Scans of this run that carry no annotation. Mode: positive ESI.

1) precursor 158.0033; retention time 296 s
strong (>30%): 97.0081 106.9924 125.0028
medium (5-30%): 55.9352 74.9382 78.9977 115.9645 117.9599 128.9510 135.9456

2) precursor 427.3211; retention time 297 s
strong (>30%): 81.0705 95.0860 107.0859 109.1016 121.1015 133.1015 135.1169 147.1170 161.1326 175.1482

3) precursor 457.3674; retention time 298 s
strong (>30%): 81.0705 95.0860 107.0859 109.1016 121.1015 123.1171 187.1483 189.1640 217.1952 227.1797

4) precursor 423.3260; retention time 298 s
strong (>30%): 95.0862 107.0860 109.1017 121.1016 133.1015 135.1171 147.1171 159.1171 187.1486 201.1641

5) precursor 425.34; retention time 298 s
strong (>30%): 81.0705 95.0861 107.0860 109.1016 119.0860 121.1016 133.1014 135.1171 147.1170 189.1642

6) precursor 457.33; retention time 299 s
strong (>30%): 81.0706 95.0861 109.1017 121.1016 123.1173 147.1172 187.1485 189.1643 217.1955 227.1800

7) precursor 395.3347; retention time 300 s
strong (>30%): 85.0661 95.0869 98.0978 107.0869 109.1026 121.1025 135.1182 163.1497 175.1498 189.1657

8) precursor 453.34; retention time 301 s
strong (>30%): 95.0867 107.0868 109.1025 119.0869 121.1024 133.1024 145.1024 147.1181 159.1183 199.1499

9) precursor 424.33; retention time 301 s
strong (>30%): 95.0868 107.0868 109.1024 119.0868 121.1024 135.1181 159.1183 161.1339 173.1340 405.3184

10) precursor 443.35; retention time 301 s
strong (>30%): 81.0711 95.0867 107.0868 109.1024 119.0868 121.1024 133.1025 135.1181 159.1183 406.3219

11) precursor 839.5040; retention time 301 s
strong (>30%): 518.2972 839.5035
medium (5-30%): 519.2974 573.3383 601.3351 627.3881 632.3764 645.3974 712.4395 811.5088

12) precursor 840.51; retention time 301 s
strong (>30%): 518.2972 840.5063
medium (5-30%): 519.2995 573.3398 601.3337 632.3771 633.3782 645.3966 811.5092 812.5117

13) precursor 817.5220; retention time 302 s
strong (>30%): 100.1127
medium (5-30%): 256.1662 308.1977 336.1925 407.2667
weak (<5%): 101.1159 128.1075 435.2593

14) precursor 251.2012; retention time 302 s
strong (>30%): 67.0551 81.0707 95.0863 121.1017
medium (5-30%): 79.0550 93.0706 107.0862 109.1019 123.1174 135.1174

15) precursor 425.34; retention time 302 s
strong (>30%): 81.0705 95.0861 107.0861 109.1017 121.1016 133.1015 135.1171 161.1328 175.1485 189.1640

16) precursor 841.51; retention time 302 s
strong (>30%): 518.2960 519.2993 633.3781 812.5095 841.5069
medium (5-30%): 520.3017 574.3411 602.3357 713.4401 813.5109

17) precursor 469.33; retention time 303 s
strong (>30%): 95.0862 107.0862 109.1018 119.0860 121.1017 133.1015 135.1173 147.1172 159.1174 161.1329

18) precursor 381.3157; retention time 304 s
strong (>30%): 81.0705 95.0860 107.0859 109.1015 121.1015 133.1014 135.1170 149.1326 175.1483 381.3164

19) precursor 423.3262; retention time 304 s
strong (>30%): 81.0704 95.0860 107.0859 109.1015 119.0859 121.1014 133.1013 135.1171 147.1169 187.1481

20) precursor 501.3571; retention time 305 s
strong (>30%): 95.0860 107.0857 109.1014 119.0857 121.1015 133.1013 135.1167 147.1169 187.1486
medium (5-30%): 189.1639

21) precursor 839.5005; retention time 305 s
strong (>30%): 518.2961 839.5007
medium (5-30%): 64.0378 519.2992 573.3376 601.3317 632.3725 645.3946 712.4459 811.5047

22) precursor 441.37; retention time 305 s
strong (>30%): 81.0704 95.0860 107.0859 109.1015 121.1014 123.1171 133.1013 135.1168 137.1325 147.1170

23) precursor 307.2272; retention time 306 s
strong (>30%): 95.0860 121.1015 149.1327 173.1327 243.2108
medium (5-30%): 81.0705 107.0860 109.1015 135.1170 147.1170

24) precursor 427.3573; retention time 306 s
strong (>30%): 81.0704 95.0860 107.0859 109.1015 121.1015 123.1171 135.1169 137.1326
medium (5-30%): 133.1014 173.1326

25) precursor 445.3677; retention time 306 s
strong (>30%): 81.0704 95.0859 107.0858 109.1015 121.1014 135.1169 147.1169 175.1481 191.1796 201.1637

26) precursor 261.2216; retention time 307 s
strong (>30%): 95.0860 105.0703
medium (5-30%): 69.0705 119.0859 121.1014 131.0857 133.1013 145.1013 147.1169 159.1169

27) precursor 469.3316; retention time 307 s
strong (>30%): 64.0115 95.0859 107.0858 109.1015 121.1014 133.1011 147.1168 159.1170 161.1325 187.1481

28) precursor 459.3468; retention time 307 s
strong (>30%): 95.0859 107.0857 109.1015 119.0858 121.1014 133.1013 147.1168 161.1323 173.1325 187.1482

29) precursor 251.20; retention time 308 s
strong (>30%): 67.0549 81.0705 95.0860 121.1015
medium (5-30%): 79.0548 93.0704 107.0859 109.1015 123.1171 135.1169

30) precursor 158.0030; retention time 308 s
strong (>30%): 97.0080 106.9923 115.9644 125.0027
medium (5-30%): 55.9352 74.9381 78.9976 117.9598 128.9509 135.9455

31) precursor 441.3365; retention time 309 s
strong (>30%): 81.0704 95.0860 107.0859 109.1015 119.0857 121.1014 133.1014 135.1170 147.1168 161.1324

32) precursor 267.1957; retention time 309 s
strong (>30%): 71.0862 99.0809
medium (5-30%): 81.0705 83.0861 91.0546 95.0859 107.0494 133.1014 149.0962 151.1118

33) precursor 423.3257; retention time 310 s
strong (>30%): 95.0859 107.0859 109.1014 119.0857 121.1014 133.1013 135.1168 145.1012 147.1170 187.1481

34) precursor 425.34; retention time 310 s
strong (>30%): 81.0704 95.0859 107.0859 109.1015 119.0857 121.1014 135.1169 147.1168 161.1324 175.1482

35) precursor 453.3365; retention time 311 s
strong (>30%): 95.0859 97.1016 107.0858 109.1014 119.0857 121.1014 133.1012 147.1167 161.1324 175.1482

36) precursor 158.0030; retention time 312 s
strong (>30%): 97.0080 106.9923 115.9644 125.0027
medium (5-30%): 55.9351 74.9381 76.9335 78.9976 117.9598 128.9509

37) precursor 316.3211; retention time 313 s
strong (>30%): 88.0762 106.0866 316.3209
medium (5-30%): 57.0706 70.0658 71.0861 85.1017
weak (<5%): 298.3103

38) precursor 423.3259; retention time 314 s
strong (>30%): 95.0860 107.0859 109.1016 119.0858 121.1014 133.1014 147.1170 173.1325 187.1482 201.1641

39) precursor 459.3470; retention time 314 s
strong (>30%): 81.0705 95.0860 107.0859 109.1016 119.0859 121.1015 133.1016 135.1170 147.1170 187.1483

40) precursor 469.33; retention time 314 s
strong (>30%): 95.0858 107.0858 109.1014 119.0856 121.1013 133.1011 147.1169 161.1325 175.1479 187.1479

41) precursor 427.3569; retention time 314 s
strong (>30%): 81.0704 95.0859 107.0859 109.1015 121.1014 123.1170 133.1012 135.1169 149.1324
medium (5-30%): 189.1639

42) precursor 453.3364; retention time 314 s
strong (>30%): 95.0859 107.0859 109.1014 119.0858 121.1014 133.1013 137.0962 147.1169 159.1170 173.1324

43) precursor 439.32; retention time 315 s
strong (>30%): 95.0860 107.0859 109.1014 119.0858 121.1014 133.1012 135.1169 147.1168 161.1327 175.1480

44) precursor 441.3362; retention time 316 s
strong (>30%): 95.0859 107.0858 109.1014 119.0856 121.1013 133.1011 135.1168 147.1167 161.1323 187.1481

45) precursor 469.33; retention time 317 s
strong (>30%): 95.0860 107.0858 109.1013 119.0856 121.1013 133.1015 145.1011 147.1172 175.1483 229.1592

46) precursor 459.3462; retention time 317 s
strong (>30%): 95.0859 107.0859 109.1015 119.0858 121.1015 133.1013 135.1171 147.1169 187.1483 189.1640

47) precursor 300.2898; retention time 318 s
strong (>30%): 58.0659 104.0710 300.2896
medium (5-30%): 57.0706 71.0862 85.1017 282.2790
weak (<5%): 81.0703 95.0858 252.2689

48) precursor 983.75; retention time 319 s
strong (>30%): 95.0859 107.0858 109.1015 121.1014 123.1169 133.1012 135.1169 147.1169 201.1639 438.3447

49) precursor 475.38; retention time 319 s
strong (>30%): 95.0859 107.0857 109.1014 121.1013 123.1169 133.1011 135.0804 135.1168 147.1168 217.1585

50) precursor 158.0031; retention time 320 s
strong (>30%): 97.0081 106.9924 115.9644 125.0028
medium (5-30%): 55.9352 74.9382 76.9336 78.9976 117.9598 128.9510

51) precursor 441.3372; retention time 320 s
strong (>30%): 81.0704 95.0860 107.0859 109.1014 121.1015 133.1013 135.1170 147.1170 161.1327 187.1479

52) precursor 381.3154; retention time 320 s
strong (>30%): 81.0704 95.0860 107.0859 109.1015 121.1015 133.1013 135.1169 147.1169 175.1482 187.1483

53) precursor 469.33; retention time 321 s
strong (>30%): 95.0860 107.0857 109.1016 119.0857 121.1014 133.1012 147.1167 159.1169 161.1319 469.3307

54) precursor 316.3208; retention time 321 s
strong (>30%): 316.3207
medium (5-30%): 88.0761 106.0865 298.3099
weak (<5%): 57.0705 70.0657 71.0861 85.1015 102.0916 272.2936

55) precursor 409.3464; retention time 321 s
strong (>30%): 81.0704 95.0859 107.0858 109.1014 121.1013 123.1169 133.1012 135.1168 147.1168 161.1324

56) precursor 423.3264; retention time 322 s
strong (>30%): 95.0859 107.0858 109.1014 119.0857 121.1014 133.1013 135.1167 147.1167 161.1326 173.1324

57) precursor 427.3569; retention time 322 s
strong (>30%): 81.0705 95.0860 107.0859 109.1015 121.1015 123.1170 135.1169 147.1169 149.1326 177.1639

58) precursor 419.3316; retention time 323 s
strong (>30%): 95.0860 107.0860 119.0858 121.1015 133.1014 147.1170 173.1326 175.1484 199.1483 419.3309

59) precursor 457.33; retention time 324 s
strong (>30%): 85.0654 95.0861 107.0859 121.1015 133.1015 135.1170 147.1170 159.1171 161.1328 187.1484

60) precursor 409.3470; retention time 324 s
strong (>30%): 81.0706 95.0862 107.0861 109.1017 121.1016 123.1173 133.1015 135.1171 161.1329 163.1485

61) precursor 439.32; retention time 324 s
strong (>30%): 95.0862 99.0810 107.0860 109.1018 119.0858 121.1016 127.0758 159.1171 161.1329 187.1487

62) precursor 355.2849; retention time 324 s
strong (>30%): 55.0551 67.0550 69.0706 81.0706 83.0862 95.0861 97.1018 109.1017
medium (5-30%): 57.0343 93.0705

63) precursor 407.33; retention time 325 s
strong (>30%): 81.0704 95.0859 107.0859 109.1015 119.0857 121.1014 133.1013 147.1169 149.1325 187.1482

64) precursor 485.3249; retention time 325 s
strong (>30%): 69.0705 81.0704 95.0859 107.0859 109.1016 121.1014 135.1169 149.1326 421.3103 467.3163

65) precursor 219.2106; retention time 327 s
strong (>30%): 81.0703 93.0702 95.0859 107.0858 109.1014 121.1013 135.1168 149.1324 163.1479 219.2103

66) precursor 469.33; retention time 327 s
strong (>30%): 81.0703 95.0859 107.0857 109.1013 119.0855 121.1013 133.1010 135.1168 145.1009 161.1324

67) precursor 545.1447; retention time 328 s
strong (>30%): 445.0914 459.1076 471.1072 487.1025
medium (5-30%): 427.0814 429.0991 441.0993 456.0831 460.1125 470.0999

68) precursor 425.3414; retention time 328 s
strong (>30%): 81.0704 95.0859 107.0858 109.1014 119.0857 121.1013 133.1012 135.1168 147.1168 161.1324

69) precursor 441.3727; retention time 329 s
strong (>30%): 81.0704 95.0860 107.0859 109.1015 121.1014 123.1170 133.1013 135.1169 147.1169 227.1794

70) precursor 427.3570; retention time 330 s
strong (>30%): 81.0704 95.0859 107.0858 109.1014 121.1013 123.1169 133.1011 135.1169 147.1167 149.1327

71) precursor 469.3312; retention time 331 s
strong (>30%): 95.0859 107.0859 109.1016 119.0857 121.1016 133.1014 135.1171 145.1012 159.1166 187.1481

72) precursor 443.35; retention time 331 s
strong (>30%): 81.0705 85.0653 95.0860 107.0859 109.1015 121.1015 133.1014 135.1170 147.1170 161.1326

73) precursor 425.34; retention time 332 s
strong (>30%): 81.0704 95.0859 107.0859 109.1016 121.1013 123.1171 133.1013 135.1168 147.1170 161.1324

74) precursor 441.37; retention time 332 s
strong (>30%): 85.0652 95.0859 107.0858 109.1014 119.0856 121.1012 133.1012 135.1167 147.1166 187.1480

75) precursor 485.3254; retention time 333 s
strong (>30%): 81.0703 95.0861 107.0859 109.1013 119.0858 121.1012 133.1012 135.1170 147.1165 175.1481

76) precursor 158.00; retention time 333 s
strong (>30%): 97.0079 106.9922 115.9643 117.9597 125.0026
medium (5-30%): 55.9351 74.9381 76.9335 78.9975 128.9508

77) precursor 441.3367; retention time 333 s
strong (>30%): 95.0860 107.0860 109.1016 121.1014 123.1170 133.1012 135.1169 147.1169 161.1325 187.1480

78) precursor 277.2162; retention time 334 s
strong (>30%): 67.0548 93.0703 121.1014 135.1169
medium (5-30%): 79.0548 81.0704 95.0860 107.0858 149.1324 277.2161

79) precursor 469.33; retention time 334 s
strong (>30%): 95.0860 107.0860 109.1015 119.0860 121.1015 133.1015 161.1327 187.1485 199.1483 201.1642

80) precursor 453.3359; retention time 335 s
strong (>30%): 95.0861 107.0860 109.1017 119.0859 121.1015 133.1015 159.1170 161.1327 187.1486 201.1641

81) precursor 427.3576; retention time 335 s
strong (>30%): 85.0654 95.0861 109.1016 121.1016 123.1172 161.1326 175.1484 187.1484 189.1640 215.1795

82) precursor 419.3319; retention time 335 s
strong (>30%): 107.0861 147.1172 419.3317
medium (5-30%): 81.0705 95.0862 121.1016 145.1016 159.1172 161.1329 173.1328

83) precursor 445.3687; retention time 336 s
strong (>30%): 81.0706 95.0862 107.0861 109.1018 119.0860 121.1016 133.1016 135.1172 161.1329 189.1643

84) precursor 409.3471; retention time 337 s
strong (>30%): 85.0653 95.0859 107.0860 109.1015 121.1014 135.1169 147.1168 161.1326 187.1482 203.1798

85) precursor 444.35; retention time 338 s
strong (>30%): 81.0703 95.0859 107.0859 109.1014 119.0856 121.1014 133.1012 135.1169 147.1170 173.1326

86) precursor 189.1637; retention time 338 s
strong (>30%): 119.0857 133.1012 147.1168 189.1637
medium (5-30%): 69.0705 81.0704 95.0859 105.0702 107.0857 161.1324

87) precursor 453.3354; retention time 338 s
strong (>30%): 95.0859 107.0859 109.1014 121.1014 133.1014 135.1169 161.1324 187.1482 201.1639 453.3372

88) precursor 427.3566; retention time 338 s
strong (>30%): 81.0705 95.0860 107.0859 109.1016 119.0859 121.1014 123.1170 135.1169 147.1171 161.1327

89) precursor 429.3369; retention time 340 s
strong (>30%): 85.0653 95.0860 107.0859 109.1015 119.0858 121.1014 133.1013 135.1169 147.1171 187.1481

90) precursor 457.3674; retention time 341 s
strong (>30%): 81.0705 95.0861 109.1016 121.1016 123.1172 187.1483 189.1641 217.1953 227.1796 301.2162

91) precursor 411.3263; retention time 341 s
strong (>30%): 81.0704 95.0860 107.0859 109.1016 119.0858 121.1014 133.1013 135.1169 147.1169 187.1482

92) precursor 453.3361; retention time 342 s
strong (>30%): 95.0860 107.0859 109.1016 121.1014 135.1170 159.1168 161.1325 173.1327 187.1484 201.1635

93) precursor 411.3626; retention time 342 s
strong (>30%): 81.0705 95.0860 107.0860 109.1016 121.1015 123.1171 133.1014 135.1170 147.1169 161.1326

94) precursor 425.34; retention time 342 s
strong (>30%): 81.0705 95.0860 107.0859 109.1016 119.0858 121.1015 133.1014 135.1170 147.1170 187.1482

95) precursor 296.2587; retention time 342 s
strong (>30%): 57.0707 67.0550 71.0862 81.0705 95.0860 121.1015 141.1275 183.1382
medium (5-30%): 109.1016 123.1170

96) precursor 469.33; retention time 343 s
strong (>30%): 81.0704 95.0859 107.0857 109.1013 119.0857 121.1012 127.0754 133.1010 159.1167 175.1479

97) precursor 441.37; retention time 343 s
strong (>30%): 81.0704 95.0860 107.0859 109.1015 119.0857 121.1014 133.1013 135.1169 147.1169 161.1325

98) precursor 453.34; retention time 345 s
strong (>30%): 81.0706 95.0860 107.0859 109.1015 119.0861 121.1013 135.1171 147.1170 187.1486 453.3392

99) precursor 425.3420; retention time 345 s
strong (>30%): 81.0704 95.0860 107.0859 109.1016 121.1015 133.1014 135.1171 147.1169 161.1326 175.1482

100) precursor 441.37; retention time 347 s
strong (>30%): 81.0705 95.0861 107.0860 109.1017 121.1015 123.1172 135.1170 137.1328 147.1170 161.1328

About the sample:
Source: Euphorbiaceae
MS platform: Q-Exactive Plus
Preparation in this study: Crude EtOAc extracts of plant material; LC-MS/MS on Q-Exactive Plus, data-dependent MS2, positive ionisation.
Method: Q-Exactive Plus, ddMS2, positive mode
Extract: ethyl acetate
Material: plant crude extract
Setting: New Caledonia
Dataset: New Caledonian Euphorbiaceae part2
